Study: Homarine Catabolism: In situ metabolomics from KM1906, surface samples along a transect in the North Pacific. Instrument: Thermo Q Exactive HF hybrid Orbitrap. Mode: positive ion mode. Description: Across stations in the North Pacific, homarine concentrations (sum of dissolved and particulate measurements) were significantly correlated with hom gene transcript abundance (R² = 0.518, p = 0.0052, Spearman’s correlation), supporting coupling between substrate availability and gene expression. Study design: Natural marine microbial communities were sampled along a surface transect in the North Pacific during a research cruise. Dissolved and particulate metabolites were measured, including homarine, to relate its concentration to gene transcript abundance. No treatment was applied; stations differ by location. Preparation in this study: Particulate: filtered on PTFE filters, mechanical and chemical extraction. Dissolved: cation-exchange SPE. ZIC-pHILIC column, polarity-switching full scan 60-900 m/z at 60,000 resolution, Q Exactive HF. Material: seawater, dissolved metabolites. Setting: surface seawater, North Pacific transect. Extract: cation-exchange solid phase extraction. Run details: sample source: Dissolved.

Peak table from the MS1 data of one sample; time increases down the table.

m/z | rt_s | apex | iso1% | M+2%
240.171 | 57 | 1.6e4 | - | -
170.118 | 57 | 1.5e4 | - | -
338.056 | 58 | 2.6e4 | - | -
166.050 | 58 | 2.2e4 | - | -
343.154 | 58 | 1.8e4 | - | -
227.522 | 60 | 1.9e4 | - | -
422.870 | 60 | 1.7e4 | - | -
81.071 | 60 | 1.6e4 | - | -
65.027 | 60 | 1.5e4 | - | -
189.148 | 61 | 1.9e4 | - | -
166.975 | 61 | 1.7e4 | - | -
153.077 | 61 | 1.6e4 | - | -
141.113 | 62 | 7.9e4 | - | -
322.910 | 62 | 2.2e4 | - | -
131.163 | 62 | 1.9e4 | - | -
227.201 | 62 | 1.8e4 | - | -
182.118 | 62 | 1.7e4 | - | -
258.086 | 62 | 1.6e4 | - | -
106.053 | 63 | 3.4e4 | - | -
162.984 | 63 | 1.8e4 | - | -
306.181 | 63 | 1.5e4 | - | -
234.185 | 64 | 3.1e4 | - | -
399.395 | 65 | 1.6e4 | - | -
153.102 | 65 | 1.5e4 | - | -
228.232 | 66 | 2.9e4 | - | -
339.088 | 67 | 2.7e4 | - | -
71.050 | 67 | 2.0e4 | - | -
381.384 | 67 | 1.9e4 | - | -
188.128 | 67 | 1.6e4 | - | -
399.109 | 68 | 2.4e4 | - | -
239.128 | 68 | 1.6e4 | - | -
284.295 | 68 | 1.6e4 | - | -
85.051 | 70 | 3.2e4 | - | -
96.056 | 71 | 3.7e4 | - | -
123.056 | 71 | 2.3e4 | - | -
78.956 | 71 | 1.8e4 | - | -
383.114 | 71 | 1.7e4 | - | -
157.122 | 72 | 1.7e4 | - | -
130.123 | 72 | 1.6e4 | - | -
259.169 | 72 | 1.6e4 | - | -
401.887 | 74 | 1.8e4 | - | -
318.300 | 74 | 1.6e4 | - | -
227.212 | 74 | 1.6e4 | - | -
193.095 | 75 | 2.1e4 | - | -
262.144 | 75 | 2.0e4 | - | -
198.149 | 75 | 1.8e4 | - | -
208.181 | 76 | 1.9e4 | - | -
82.066 | 76 | 1.7e4 | - | -
60.058 | 76 | 1.6e4 | - | -
138.066 | 76 | 2.6e4 | - | -
275.277 | 77 | 2.0e4 | - | -
240.918 | 77 | 1.9e4 | - | -
456.883 | 77 | 1.5e4 | - | -
126.092 | 77 | 1.5e4 | - | -
230.175 | 78 | 1.7e4 | - | -
133.064 | 78 | 1.5e4 | - | -
103.087 | 79 | 3.7e4 | - | -
242.063 | 79 | 1.6e4 | - | -
312.041 | 80 | 2.4e4 | - | -
98.061 | 80 | 1.7e4 | - | -
482.405 | 80 | 1.6e4 | - | -
186.953 | 82 | 2.0e4 | - | -
218.936 | 82 | 1.5e4 | - | -
278.903 | 83 | 2.2e4 | - | -
680.481 | 84 | 2.8e4 | - | -
381.384 | 84 | 1.6e4 | - | -
187.181 | 84 | 1.5e4 | - | -
391.073 | 85 | 4.2e4 | - | -
702.214 | 85 | 4.1e4 | 58 | 46
776.232 | 85 | 2.2e4 | - | -
778.232 | 85 | 1.9e4 | - | -
554.176 | 86 | 6.1e4 | 46 | 30
628.195 | 86 | 5.5e4 | 63 | 53
371.101 | 86 | 2.5e4 | - | -
480.157 | 87 | 6.2e4 | 49 | 21
389.112 | 87 | 4.2e4 | - | -
223.064 | 87 | 3.8e4 | - | -
560.471 | 87 | 3.4e4 | - | -
297.083 | 87 | 3.1e4 | - | -
463.131 | 87 | 3.0e4 | - | -
406.139 | 87 | 2.4e4 | - | -
438.379 | 87 | 2.1e4 | - | -
288.253 | 87 | 1.7e4 | - | -
532.440 | 88 | 3.0e4 | - | -
385.948 | 88 | 2.4e4 | - | -
160.153 | 88 | 1.7e4 | - | -
223.977 | 89 | 4.4e4 | - | -
297.074 | 89 | 2.9e4 | - | -
488.301 | 89 | 2.8e4 | - | -
320.151 | 90 | 3.0e4 | - | -
316.285 | 90 | 2.0e4 | - | -
364.197 | 91 | 3.7e4 | - | -
281.138 | 91 | 2.8e4 | - | -
84.058 | 91 | 2.8e4 | - | -
294.952 | 92 | 7.3e4 | - | -
473.265 | 92 | 5.0e4 | - | -
353.936 | 92 | 3.0e4 | - | -
294.155 | 92 | 2.2e4 | - | -
343.154 | 92 | 1.6e4 | - | -
119.086 | 93 | 5.7e4 | - | -
